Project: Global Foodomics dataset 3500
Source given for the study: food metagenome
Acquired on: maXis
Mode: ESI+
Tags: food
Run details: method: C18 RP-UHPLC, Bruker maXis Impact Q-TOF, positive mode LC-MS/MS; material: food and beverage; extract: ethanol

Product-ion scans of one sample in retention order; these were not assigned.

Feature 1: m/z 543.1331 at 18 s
126.0553 6
138.0546 3
144.0665 4
186.0753 3
191.0390 6
200.0460 5
204.0874 4
263.0608 4
272.0652 18
273.0843 3
281.0721 8
362.0983 6
365.1061 100
366.1094 9
543.1320 86

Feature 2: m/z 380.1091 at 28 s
146.0240 3
155.0294 9
161.0281 4
170.0338 4
177.0085 4
182.0349 4
191.0392 15
200.0448 39
203.0530 100
219.0192 6

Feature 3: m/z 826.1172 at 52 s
188.0718 28
189.0746 5
203.0529 8
205.0975 11
622.0292 100
623.0297 18
644.0090 7

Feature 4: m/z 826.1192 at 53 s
188.0714 29
189.0750 4
203.0533 4
205.0978 13
622.0293 100
623.0318 17
644.0113 5

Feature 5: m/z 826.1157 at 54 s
188.0702 28
189.0757 5
203.0516 5
205.0979 10
622.0291 100
623.0314 18
644.0117 8

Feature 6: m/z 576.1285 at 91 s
105.0341 11
174.0223 9
192.0338 17
210.0444 33
218.0148 15
228.0534 31
236.0237 46
254.0340 100
255.0318 7
272.0435 31
296.0428 10
327.1051 29
345.1129 22
371.0927 9
397.0685 37
398.0728 9
415.0817 76
416.0848 18

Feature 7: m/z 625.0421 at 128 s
477.9893 4
540.0054 11
558.0159 5
622.0284 100
623.0320 17

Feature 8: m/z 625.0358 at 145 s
477.9903 4
540.0059 11
558.0167 4
622.0287 100
623.0319 18

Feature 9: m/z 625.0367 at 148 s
477.9893 4
540.0060 12
558.0164 4
622.0289 100
623.0315 18

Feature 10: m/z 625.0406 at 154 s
477.9902 5
540.0054 11
558.0168 4
622.0290 100
623.0316 18

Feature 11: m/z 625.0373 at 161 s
477.9900 5
540.0059 12
558.0179 4
622.0286 100
623.0323 18

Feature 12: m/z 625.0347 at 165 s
477.9890 4
540.0057 11
558.0157 4
622.0288 100
623.0316 18

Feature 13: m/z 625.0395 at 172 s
477.9895 4
540.0060 12
558.0168 4
622.0287 100
623.0318 17

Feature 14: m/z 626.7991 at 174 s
175.1179 6
195.0759 5
241.0824 7
258.1068 4
333.9626 4
369.1412 6
385.2556 13
386.2602 5
394.9741 5
413.9652 4
513.3141 8
541.0134 10
542.0100 11
560.0175 5
622.0242 5
623.0305 63
624.0325 100
625.0342 9

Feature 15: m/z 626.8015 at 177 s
331.9550 4
393.9765 3
456.9950 3
477.9936 5
541.0122 8
542.0099 11
559.0244 4
622.0316 4
623.0298 45
624.0342 100
625.0372 12

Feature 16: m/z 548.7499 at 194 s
84.0464 17
101.0717 18
129.0680 10
181.0991 13
195.0768 12
213.0887 12
226.0825 23
229.1547 100
230.1624 15
241.0825 27
243.1096 19
337.1130 11
351.1311 11
354.1432 18
355.1271 11
369.1400 20
448.1484 13
483.1857 17

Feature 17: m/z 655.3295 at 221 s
86.0977 11
129.1027 22
136.0756 100
143.1180 13
215.1390 45
227.1158 25
239.1511 24
240.1304 19
244.1396 10
250.1210 11
257.1244 13
257.1594 10
299.1381 14
343.2332 14
351.1713 9
379.2093 13
591.2930 11
601.2880 9

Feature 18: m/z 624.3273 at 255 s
477.9898 4
540.0060 11
558.0169 4
622.0282 100

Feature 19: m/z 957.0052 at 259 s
187.1087 4
199.1769 4
229.0974 4
333.0625 100
334.0639 22
335.0613 19
341.2176 3
424.1844 3
495.2236 4
809.4211 7
810.4229 4
843.4656 4
883.4396 6
957.0075 7

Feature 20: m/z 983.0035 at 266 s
120.0810 43
129.1021 72
136.0754 72
187.1091 90
233.1296 92
261.1235 100
268.1654 38
315.2047 38
405.2126 37
424.1879 68
495.2253 74
535.2707 51
623.3183 64
809.4189 70
867.1093 57
867.4427 43
883.4341 45
916.1347 41

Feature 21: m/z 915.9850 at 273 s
229.1554 81
289.1171 22
342.1430 22
370.1396 48
372.1544 29
400.1500 45
499.1812 47
511.1804 26
529.1940 57
530.1952 21
547.2018 22
624.8786 22
625.3753 29
874.4640 52
888.9705 98
889.4710 100
889.9694 49
890.4772 32

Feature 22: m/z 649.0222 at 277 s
70.0671 11
169.1333 23
229.1546 100
230.1427 21
258.1105 14
327.1715 14
339.1750 16
355.1634 27
357.1849 32
367.1669 23
385.1775 25
410.2512 12
483.2212 23
513.2356 21
612.2676 21
613.2751 14
642.2778 26
643.2833 19

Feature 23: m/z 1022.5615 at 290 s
231.1709 25
370.1411 32
400.1505 45
441.3079 47
499.1818 51
511.1815 31
529.1920 74
530.1970 23
980.0410 36
980.5369 33
981.0391 25
995.0411 87
995.5460 100
996.0464 54
996.5480 26
1013.0552 24
1013.5588 28
1022.5652 33

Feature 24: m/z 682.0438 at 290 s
86.0977 56
136.0760 34
183.1505 38
211.1435 35
231.1699 100
259.1063 28
276.0985 37
280.1166 38
289.1173 27
307.1299 27
342.1461 43
370.1415 53
372.1568 39
382.1399 33
400.1510 65
499.1818 60
529.1923 85
547.2049 33

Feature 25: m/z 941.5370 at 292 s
136.0762 53
181.0982 29
197.1300 23
231.1701 26
258.1089 15
292.1297 100
421.1729 70
422.1754 17
441.3066 21
615.8709 19
617.2897 13
730.3761 29
730.9583 21
731.4479 23
825.9546 20
826.4608 21
882.9964 14
941.5361 68

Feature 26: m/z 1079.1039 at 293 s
355.1645 32
357.1824 48
367.1661 49
385.1762 61
441.3072 70
483.2254 36
513.2359 56
612.2663 64
642.2771 96
643.2804 40
1036.5837 32
1037.0829 42
1051.5850 95
1052.0903 100
1052.5892 72
1053.0922 36
1070.0994 36
1079.1017 36

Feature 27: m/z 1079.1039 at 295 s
230.1391 27
327.1710 27
355.1641 41
357.1821 55
367.1676 51
385.1762 61
441.3080 75
483.2235 33
513.2339 59
612.2662 63
642.2768 100
643.2773 32
1037.0808 29
1051.5873 64
1052.0878 87
1052.5898 57
1053.0917 36
1070.1012 32

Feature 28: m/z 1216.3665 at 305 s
86.0966 5
147.0744 7
169.1328 6
216.0993 4
227.1032 4
244.1278 15
245.1402 4
296.1555 4
311.1261 4
341.1825 100
342.1850 17
344.1850 4
367.2366 5
395.2303 5
488.2502 12
526.2730 6
583.3220 6
1195.6132 5

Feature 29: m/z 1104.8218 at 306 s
120.0814 12
136.0757 8
183.1513 6
217.1339 6
230.1382 6
244.1303 22
251.1410 6
279.1436 6
281.1553 6
296.1638 7
317.1689 6
341.1832 100
342.1861 23
342.2369 5
367.2325 7
395.2312 9
428.2067 8
527.2823 9

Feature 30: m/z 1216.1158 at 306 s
86.0954 5
136.0781 7
147.0768 5
226.1237 5
244.1293 31
245.1299 5
281.1156 4
339.1183 8
340.1677 5
341.1831 100
342.1856 22
395.2262 8
409.2396 5
429.2129 4
488.2510 7
492.1645 5
527.2755 10
554.2100 9
